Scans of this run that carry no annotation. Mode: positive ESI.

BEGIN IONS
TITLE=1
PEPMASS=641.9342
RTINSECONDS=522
255.1551 50
311.2929 111
313.1979 37
331.2172 34
389.2468 134
390.2472 53
391.3129 35
447.2943 71
487.3271 41
505.3304 180
506.3412 32
563.3714 76
621.4118 46
641.9351 999
END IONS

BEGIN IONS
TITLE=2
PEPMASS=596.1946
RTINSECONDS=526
191.1420 427
224.1667 163
247.0854 217
274.2387 164
279.1708 375
323.1977 215
383.2232 301
446.0897 215
517.3326 194
540.1359 601
581.3383 276
594.2415 488
594.3292 176
596.1948 999
END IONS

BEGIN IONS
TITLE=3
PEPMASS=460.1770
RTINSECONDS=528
209.0984 60
209.1307 287
210.1340 65
215.1472 48
222.1055 74
237.1285 999
238.1287 189
279.1700 52
293.1882 307
294.1974 63
356.1151 416
357.1190 175
404.1116 50
458.3054 45
END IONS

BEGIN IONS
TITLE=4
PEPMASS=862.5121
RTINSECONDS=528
191.1519 134
262.0466 147
317.1033 137
495.3081 121
496.3185 153
621.4888 644
622.4827 133
745.4771 999
746.4796 428
748.4801 154
804.5505 961
805.5487 500
806.5802 200
814.3655 118
END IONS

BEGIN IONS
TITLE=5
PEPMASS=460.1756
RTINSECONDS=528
207.0818 54
209.1313 141
215.1398 61
222.1049 65
237.1275 999
238.1300 178
279.1802 42
293.1914 260
294.1949 64
356.1131 310
357.1167 82
404.1107 39
END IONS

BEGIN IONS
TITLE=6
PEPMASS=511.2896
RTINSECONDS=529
179.0838 102
184.8884 117
229.1594 247
233.1077 147
235.9589 92
270.1118 155
275.1201 134
312.3122 92
321.1988 90
345.0537 169
380.2050 145
391.2735 98
509.2802 98
511.2955 999
END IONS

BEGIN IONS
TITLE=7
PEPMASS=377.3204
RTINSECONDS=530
183.1201 75
197.1315 208
198.1351 63
209.1339 88
210.1351 98
211.1719 82
223.1468 73
251.1775 62
252.1826 96
253.1878 120
281.0469 56
307.2447 80
334.1181 64
377.3228 999
END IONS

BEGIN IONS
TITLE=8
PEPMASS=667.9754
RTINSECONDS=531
215.1703 171
313.1932 260
331.2096 420
332.2119 185
389.2472 644
447.2963 999
448.2960 277
503.3239 202
505.3361 514
506.3424 316
563.3737 848
564.3817 207
621.4205 380
666.4222 215
END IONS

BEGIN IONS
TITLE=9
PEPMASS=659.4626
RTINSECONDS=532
233.1754 374
313.2014 363
331.2115 293
389.2515 878
425.3183 209
447.2894 999
448.2962 285
505.3408 771
506.3411 269
561.3585 268
563.3790 759
564.3904 219
621.4132 416
657.3896 486
END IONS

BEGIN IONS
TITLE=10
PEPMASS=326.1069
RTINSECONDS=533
165.9765 134
166.9870 97
199.9655 999
200.0125 37
200.9691 114
201.9617 128
242.2475 762
243.2475 71
256.2597 36
258.2669 34
324.3248 52
END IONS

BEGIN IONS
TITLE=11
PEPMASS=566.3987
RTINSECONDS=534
191.1437 999
192.1461 320
201.0943 88
217.1623 89
239.1426 898
240.1534 97
271.2388 90
282.2755 186
295.2024 170
310.3107 134
345.1815 110
399.2685 444
400.2734 219
401.2368 99
END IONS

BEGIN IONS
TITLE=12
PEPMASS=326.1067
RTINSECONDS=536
165.9771 94
166.0027 52
186.0658 72
188.1497 74
199.9665 999
200.9648 139
201.9615 57
241.1973 82
242.2491 233
243.2499 227
245.2599 63
256.2595 51
324.3182 92
324.3574 53
END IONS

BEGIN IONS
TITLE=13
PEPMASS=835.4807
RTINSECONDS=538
194.0012 8
203.1084 8
314.2814 7
451.3200 8
575.5295 11
636.1528 8
642.3749 8
643.3418 8
663.3336 11
758.2574 8
808.0025 9
814.5024 13
815.4967 12
835.4813 999
END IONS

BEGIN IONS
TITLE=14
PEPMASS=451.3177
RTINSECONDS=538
194.1079 69
217.0904 61
224.0191 68
228.9965 68
251.1393 81
279.2662 68
325.1427 50
333.2774 71
343.0814 51
347.1844 87
370.1989 105
379.3287 55
435.3090 66
451.3151 999
END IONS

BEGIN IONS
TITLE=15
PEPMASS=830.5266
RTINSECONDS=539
186.0929 161
228.1328 107
296.2049 112
357.1876 177
413.2100 160
458.2828 148
567.3455 138
597.4824 113
641.3566 818
642.3563 207
813.3942 115
813.4966 999
814.4972 348
815.4981 218
END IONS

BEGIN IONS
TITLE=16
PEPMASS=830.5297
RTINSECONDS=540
201.1060 128
240.0039 118
339.1854 222
355.2742 160
358.2307 163
439.2823 123
458.2800 116
599.5101 131
615.4850 134
641.3527 564
642.3572 279
659.3613 283
813.5009 999
814.4974 338
END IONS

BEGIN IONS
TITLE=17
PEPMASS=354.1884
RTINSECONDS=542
200.0468 22
228.0482 458
228.0819 28
229.0501 22
257.0154 17
268.0802 116
282.0952 30
283.0989 30
284.1103 16
301.0720 17
301.1892 19
310.1162 16
319.2153 23
354.1884 999
END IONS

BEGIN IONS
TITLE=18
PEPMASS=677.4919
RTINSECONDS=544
184.0721 165
231.1549 206
233.1731 216
295.2091 280
369.1963 181
425.3004 293
483.3470 284
507.1193 177
522.2746 178
637.4346 175
639.4510 188
674.4619 999
675.4213 415
675.4694 339
END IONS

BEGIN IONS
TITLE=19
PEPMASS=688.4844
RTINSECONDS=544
313.1974 616
331.2103 428
349.2637 257
371.2329 290
389.2484 752
397.2231 250
447.2950 999
448.2971 334
505.3323 472
534.3456 349
561.3610 341
563.3708 652
621.4164 888
679.4642 477
END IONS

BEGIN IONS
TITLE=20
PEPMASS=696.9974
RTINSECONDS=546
186.1237 198
233.1774 302
313.1938 244
360.3207 999
361.3258 654
389.2491 544
425.3084 201
447.2929 600
503.3199 217
505.3385 646
563.3716 500
564.3723 190
621.4224 326
695.4783 170
END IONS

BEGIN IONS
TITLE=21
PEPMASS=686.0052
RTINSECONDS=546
233.1742 757
291.2136 254
331.2184 351
338.3390 365
389.2484 527
447.2892 999
505.3397 735
563.3812 645
619.3948 233
620.4174 234
621.4224 482
679.4642 256
683.4517 256
684.4565 330
END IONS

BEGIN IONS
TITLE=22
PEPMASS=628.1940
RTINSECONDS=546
223.0638 349
225.0424 411
266.9965 228
281.0518 108
285.0099 555
286.0114 136
299.0613 435
300.0650 108
303.0231 153
341.0165 113
355.0702 999
356.0701 392
357.0680 185
359.0278 182
END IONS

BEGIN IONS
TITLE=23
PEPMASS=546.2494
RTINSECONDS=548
175.1084 52
191.1449 42
231.1737 999
232.1792 161
233.1843 34
293.1717 31
324.2016 42
379.2614 71
396.1445 69
490.1869 174
491.1866 83
492.1924 32
533.3452 41
546.2496 298
END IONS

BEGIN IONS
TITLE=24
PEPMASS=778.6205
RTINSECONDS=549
184.0736 567
256.2612 59
277.1611 384
278.1631 66
295.1722 999
296.1742 222
297.1709 65
338.3420 215
339.3433 95
END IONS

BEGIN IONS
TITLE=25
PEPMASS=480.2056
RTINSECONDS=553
171.0925 164
179.0865 199
185.1413 165
197.1386 161
199.9642 242
240.1507 148
261.0199 153
286.0298 156
295.2084 999
296.2108 256
313.2173 195
318.0334 140
335.8959 157
480.2069 157
END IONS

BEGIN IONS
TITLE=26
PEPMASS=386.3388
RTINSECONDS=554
187.1852 133
194.1460 112
196.1765 154
222.1907 126
224.2048 112
239.8873 110
243.1807 130
246.1375 126
247.2386 225
266.2470 159
273.2521 110
306.2750 131
384.3288 171
386.3351 999
END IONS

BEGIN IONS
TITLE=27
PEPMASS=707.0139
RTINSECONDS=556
233.1690 173
308.1604 191
335.2181 171
360.3187 281
364.3551 874
365.3602 999
366.3642 682
367.2666 202
425.3322 250
475.5161 176
492.4695 204
560.3934 388
703.5060 330
704.5118 217
END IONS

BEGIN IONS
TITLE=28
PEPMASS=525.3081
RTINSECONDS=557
219.1735 98
224.0547 89
229.0365 94
233.1272 110
238.1128 107
239.1576 123
252.0477 85
273.0302 94
273.1834 104
351.2551 116
360.3325 138
478.5202 100
522.5973 94
525.3135 999
END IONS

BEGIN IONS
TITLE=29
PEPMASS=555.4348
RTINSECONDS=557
190.1223 220
208.1243 148
208.1501 114
218.1140 137
221.0785 82
236.1275 999
237.1445 121
239.0524 77
254.1389 160
277.2108 74
299.0631 71
303.1629 74
391.2803 238
413.2833 86
END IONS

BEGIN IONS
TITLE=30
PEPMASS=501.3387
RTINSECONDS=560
175.1137 168
191.1425 999
193.1050 82
221.1000 136
251.0475 507
259.0758 86
311.2059 85
338.2214 117
351.2340 206
371.2039 514
372.2053 151
445.2758 296
446.2826 103
501.3391 939
END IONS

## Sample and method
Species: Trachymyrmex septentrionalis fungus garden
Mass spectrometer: maXis
Method: C18 reversed phase, ESI, maXis Q-TOF
Material: fungus garden
Extract: dichloromethane/methanol
Title: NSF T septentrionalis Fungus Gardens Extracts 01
